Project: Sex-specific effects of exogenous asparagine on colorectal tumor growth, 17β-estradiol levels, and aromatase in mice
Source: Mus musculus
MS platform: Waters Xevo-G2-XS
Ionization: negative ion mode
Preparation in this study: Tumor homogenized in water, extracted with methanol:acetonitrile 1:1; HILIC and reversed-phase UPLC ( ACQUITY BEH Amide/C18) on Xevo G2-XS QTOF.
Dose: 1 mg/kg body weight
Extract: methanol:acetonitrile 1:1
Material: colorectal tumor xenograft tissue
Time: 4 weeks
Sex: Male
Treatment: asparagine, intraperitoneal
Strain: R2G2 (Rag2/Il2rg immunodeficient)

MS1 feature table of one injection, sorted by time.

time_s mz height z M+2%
38 171.011 1.2e4 - -
38 950.852 1.0e4 1 -
38 557.431 9.2e3 1 -
38 952.864 8.7e3 1 -
38 791.529 6.8e3 - -
38 794.544 6.3e3 - -
38 174.021 5.9e3 - -
38 586.488 5.8e3 - -
38 660.524 5.5e3 - -
38 455.281 5.2e3 - -
38 378.048 5.1e3 - -
38 838.723 4.8e3 1 -
38 810.530 4.7e3 1 -
38 792.518 4.6e3 - -
38 231.211 4.0e3 - -
38 765.514 3.9e3 1 -
38 481.040 3.2e3 - -
38 591.533 2.9e3 - -
38 954.748 2.3e3 - -
38 543.413 2.3e3 - -
38 742.504 1.9e3 - -
39 395.242 9.8e3 - -
39 205.194 8.6e3 - -
39 156.994 8.3e3 - -
39 653.457 7.0e3 1 -
39 809.542 6.4e3 - -
39 948.836 3.8e3 - -
39 587.499 3.7e3 1 -
39 589.516 2.9e3 - -
39 229.195 9.5e3 - -
39 202.002 8.9e3 2 -
39 191.178 7.8e3 - -
39 974.852 6.3e3 1 -
39 833.537 5.8e3 1 -
39 976.865 5.8e3 1 -
39 565.514 5.7e3 1 -
39 807.528 5.3e3 - -
39 681.502 5.1e3 1 -
39 808.518 3.5e3 - -
39 813.555 3.2e3 - -
39 529.397 3.0e3 - -
39 553.399 2.9e3 - -
39 862.728 2.6e3 - -
39 453.262 2.2e3 - -
39 972.836 2.0e3 - -
39 679.464 1.8e3 - -
39 924.834 2.7e3 - -
39 348.218 2.0e3 - -
40 637.538 9.6e3 1 -
40 583.469 8.3e3 1 -
40 816.741 7.4e3 1 -
40 629.451 7.2e3 - -
40 926.848 4.8e3 1 -
40 490.355 4.6e3 - -
40 820.767 4.3e3 - -
40 489.305 3.6e3 - -
40 814.725 2.0e3 - -
40 353.302 1.8e3 - -
40 818.754 7.6e3 - -
40 605.454 5.7e3 1 -
40 135.018 5.6e3 - -
40 581.451 4.9e3 - -
40 639.555 3.8e3 - -
40 401.162 3.0e3 - -
40 790.725 1.8e3 - -
40 437.252 1.7e3 - -
40 254.386 1.0e4 - -
40 559.469 1.0e4 1 -
40 609.503 1.0e4 - -
40 535.471 9.0e3 - -
40 463.280 7.6e3 1 -
40 611.521 6.1e3 1 -
40 433.232 6.0e3 - -
40 928.866 5.5e3 1 -
40 619.432 5.3e3 1 -
40 930.883 4.9e3 1 -
40 792.743 3.9e3 1 -
40 638.535 3.5e3 - -
40 902.853 3.3e3 1 -
40 509.266 3.0e3 - -
40 351.288 2.3e3 - -
40 904.864 2.3e3 - -
40 900.832 2.3e3 - -
40 487.281 2.2e3 - -
40 979.764 1.8e3 - -
40 537.487 9.0e3 1 -
40 585.485 7.4e3 - -
40 151.013 6.4e3 - -
40 511.471 5.4e3 1 -
40 476.276 4.7e3 - -
40 557.449 4.3e3 - -
40 789.547 4.1e3 1 -
40 239.199 4.0e3 - -
40 533.453 3.9e3 1 -
40 693.566 3.7e3 - -
40 671.584 3.4e3 - -
40 669.567 3.4e3 - -
40 509.457 3.2e3 - -
40 539.502 2.9e3 - -
40 684.524 2.5e3 - -
40 206.061 2.0e3 - -
41 214.027 8.8e3 - -
41 265.143 8.3e3 - -
41 270.054 7.7e3 - -
41 786.525 4.5e3 - -
41 251.059 4.1e3 - -
41 344.151 3.6e3 - -
41 138.055 3.4e3 - -
41 323.256 3.0e3 - -
41 329.044 1.8e3 - -
41 240.014 9.8e3 - -
41 229.204 8.4e3 - -
41 182.044 8.3e3 - -
41 711.540 5.2e3 - -
41 713.557 3.9e3 1 -
41 429.264 3.1e3 - -
41 622.486 1.9e3 - -
41 249.184 1.2e4 - -
41 238.035 9.5e3 - -
41 685.530 9.5e3 - -
41 263.021 8.2e3 - -
41 189.066 5.8e3 - -
41 902.634 4.2e3 1 -
41 341.186 4.0e3 - -
41 1006.784 2.7e3 - -
41 377.199 2.4e3 - -
41 192.031 2.3e3 - -
41 207.137 1.9e3 - -
41 453.266 1.7e3 - -
42 874.602 1.0e4 1 -
42 797.818 7.9e3 - -
42 244.027 7.3e3 - -
42 462.266 7.2e3 - -
42 912.624 5.2e3 1 -
42 402.995 3.4e3 - -
42 243.155 2.6e3 - -
42 836.579 2.5e3 - -
42 550.481 2.5e3 - -
42 904.646 2.1e3 - -
42 900.620 2.1e3 - -
42 397.224 1.7e3 - -
42 213.184 8.9e3 - -
42 873.562 8.7e3 - -
42 795.803 6.9e3 - -
42 876.617 5.6e3 - -
42 784.516 3.9e3 - -
42 809.532 3.5e3 - -
42 793.787 3.1e3 - -
42 694.630 2.3e3 - -
42 148.039 1.5e3 - -
42 739.534 1.1e4 - -
42 858.578 5.7e3 1 -
42 805.544 5.5e3 - -
42 317.209 5.0e3 - -
42 839.485 4.3e3 - -
42 215.049 3.1e3 - -
42 257.031 2.9e3 - -
42 216.041 1.6e3 - -
43 821.817 7.2e3 - -
43 325.182 5.7e3 - -
43 811.546 3.2e3 - -
43 215.046 2.8e3 - -
43 95.951 2.2e3 - -
43 830.595 1.8e3 - -
43 351.051 1.2e4 - -
43 383.349 4.4e3 - -
43 787.546 9.1e3 - -
43 785.526 9.0e3 - -
43 769.999 7.7e3 - -
43 513.370 4.2e3 - -
43 351.184 3.7e3 - -
43 491.275 2.7e3 - -
43 379.215 2.5e3 - -
43 355.320 2.4e3 - -
43 140.034 2.2e3 - -
44 506.284 8.5e3 - -
44 341.159 7.2e3 - -
44 189.032 6.7e3 - -
44 487.352 6.7e3 - -
44 337.060 5.9e3 - -
44 490.354 2.4e3 - -
44 330.112 1.1e4 - -
44 459.322 9.5e3 - -
44 298.049 8.4e3 - -
44 504.271 7.7e3 - -
44 438.141 7.1e3 - -
44 462.323 7.0e3 - -
44 483.324 6.8e3 - -
44 427.260 1.1e4 - -
44 434.292 1.0e4 - -
44 159.054 7.6e3 - -
44 986.756 7.2e3 1 -
44 160.050 7.0e3 - -
44 984.738 6.1e3 1 -
44 988.768 5.7e3 1 -
44 149.985 5.5e3 - -
44 229.027 4.2e3 - -
44 1013.772 3.4e3 1 -
44 296.032 2.6e3 - -
45 1004.763 8.6e3 1 -
